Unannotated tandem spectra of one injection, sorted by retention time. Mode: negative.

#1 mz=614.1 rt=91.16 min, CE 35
m=299.3;h=4.9
m=311.4;h=4.8
m=334.2;h=8.0
m=337.4;h=6.7
m=353.1;h=7.9
m=369.8;h=24.4
m=371.3;h=9.3
m=413.1;h=13.7
m=424.5;h=10.9
m=439.6;h=5.0
m=455.3;h=4.6
m=517.4;h=6.0
m=545.9;h=14.2
m=559.4;h=12.6
m=567.3;h=21.4
m=570.1;h=38.2
m=578.3;h=17.5
m=580.6;h=5.2
m=595.7;h=100.0
m=596.7;h=33.5
m=599.2;h=6.2
m=614.1;h=21.0

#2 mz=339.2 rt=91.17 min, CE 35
m=129.2;h=3.0
m=183.0;h=11.9
m=184.0;h=4.9
m=268.1;h=3.2
m=271.2;h=20.6
m=285.0;h=10.2
m=295.3;h=4.7
m=321.2;h=100.0
m=322.0;h=7.5
m=323.3;h=28.5

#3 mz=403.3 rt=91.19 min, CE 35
m=151.1;h=4.3
m=209.4;h=3.2
m=267.5;h=3.7
m=318.7;h=8.6
m=339.3;h=57.7
m=343.4;h=5.3
m=357.2;h=7.7
m=359.4;h=18.2
m=365.0;h=3.6
m=367.2;h=5.3
m=368.9;h=6.8
m=374.1;h=9.4
m=384.5;h=15.9
m=385.4;h=89.3
m=387.3;h=100.0

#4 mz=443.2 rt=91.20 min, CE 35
m=277.4;h=8.0
m=293.0;h=19.5
m=309.5;h=5.1
m=335.4;h=7.6
m=337.2;h=14.6
m=353.4;h=34.0
m=371.0;h=25.2
m=375.0;h=7.2
m=381.2;h=7.2
m=387.2;h=100.0
m=388.2;h=7.4
m=389.3;h=25.5
m=390.5;h=7.0
m=397.8;h=9.6
m=399.4;h=15.2
m=400.1;h=4.9
m=407.3;h=13.2
m=415.3;h=11.2
m=419.5;h=7.2
m=422.4;h=10.6
m=425.1;h=53.4
m=426.1;h=24.2

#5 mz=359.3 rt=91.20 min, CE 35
m=341.3;h=100.0

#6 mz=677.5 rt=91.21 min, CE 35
m=336.1;h=12.3
m=395.0;h=7.6
m=409.5;h=12.3
m=449.3;h=6.5
m=466.1;h=18.1
m=547.3;h=10.5
m=592.6;h=6.9
m=593.2;h=23.9
m=599.7;h=8.8
m=601.6;h=11.6
m=605.3;h=35.9
m=609.8;h=17.7
m=611.9;h=9.4
m=631.1;h=41.6
m=634.4;h=100.0
m=636.2;h=7.1
m=641.3;h=7.9
m=652.8;h=21.0
m=659.1;h=38.9
m=660.1;h=31.6
m=673.3;h=21.2
m=677.9;h=7.6

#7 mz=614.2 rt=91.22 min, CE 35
m=278.0;h=34.2
m=344.1;h=28.5
m=405.5;h=23.1
m=431.3;h=47.6
m=517.4;h=14.5
m=520.9;h=18.7
m=535.6;h=19.2
m=537.6;h=14.1
m=545.4;h=17.0
m=555.4;h=22.2
m=560.2;h=13.1
m=567.8;h=56.4
m=569.7;h=16.4
m=575.7;h=35.6
m=576.5;h=13.2
m=595.2;h=20.5
m=596.3;h=100.0
m=597.0;h=22.9
m=604.9;h=41.4
m=605.5;h=15.0
m=608.2;h=14.0
m=614.1;h=16.4

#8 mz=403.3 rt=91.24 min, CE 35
m=144.9;h=4.6
m=146.8;h=3.6
m=148.8;h=4.4
m=150.9;h=11.8
m=171.2;h=6.5
m=199.2;h=9.1
m=229.0;h=6.3
m=247.2;h=3.4
m=323.4;h=3.5
m=329.4;h=6.0
m=339.3;h=18.6
m=341.4;h=4.8
m=343.5;h=4.2
m=347.9;h=6.7
m=357.2;h=28.4
m=367.2;h=4.1
m=369.5;h=6.3
m=371.4;h=4.8
m=384.6;h=46.1
m=385.4;h=78.4
m=386.4;h=11.6
m=387.4;h=100.0

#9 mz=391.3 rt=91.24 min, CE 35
m=327.4;h=30.2
m=337.4;h=12.0
m=344.6;h=5.7
m=345.3;h=100.0
m=373.3;h=43.3
m=374.3;h=9.6
m=375.4;h=6.7

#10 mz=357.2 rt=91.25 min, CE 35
m=171.1;h=3.2
m=201.2;h=3.1
m=215.1;h=3.7
m=243.2;h=4.2
m=271.3;h=7.9
m=285.2;h=4.7
m=287.3;h=3.4
m=297.3;h=4.6
m=299.3;h=7.7
m=311.2;h=3.5
m=315.4;h=8.5
m=323.2;h=5.7
m=339.3;h=100.0
m=341.4;h=11.8

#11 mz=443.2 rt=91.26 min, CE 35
m=253.2;h=9.8
m=293.1;h=13.7
m=317.2;h=7.2
m=324.2;h=7.1
m=327.4;h=11.3
m=335.2;h=11.9
m=337.5;h=8.5
m=353.4;h=15.6
m=359.2;h=5.0
m=371.1;h=22.8
m=375.1;h=6.3
m=387.4;h=100.0
m=388.5;h=11.7
m=389.4;h=42.9
m=397.1;h=27.9
m=399.2;h=17.6
m=407.3;h=18.3
m=412.2;h=6.1
m=413.4;h=6.6
m=415.4;h=8.0
m=425.0;h=39.8
m=427.2;h=6.3

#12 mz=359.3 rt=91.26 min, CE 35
m=341.3;h=100.0
m=343.1;h=3.1

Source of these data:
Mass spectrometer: LTQ-FT (Thermo Fisher Scientific)
This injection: blank injection
Title: LC-MS analysis of parsley
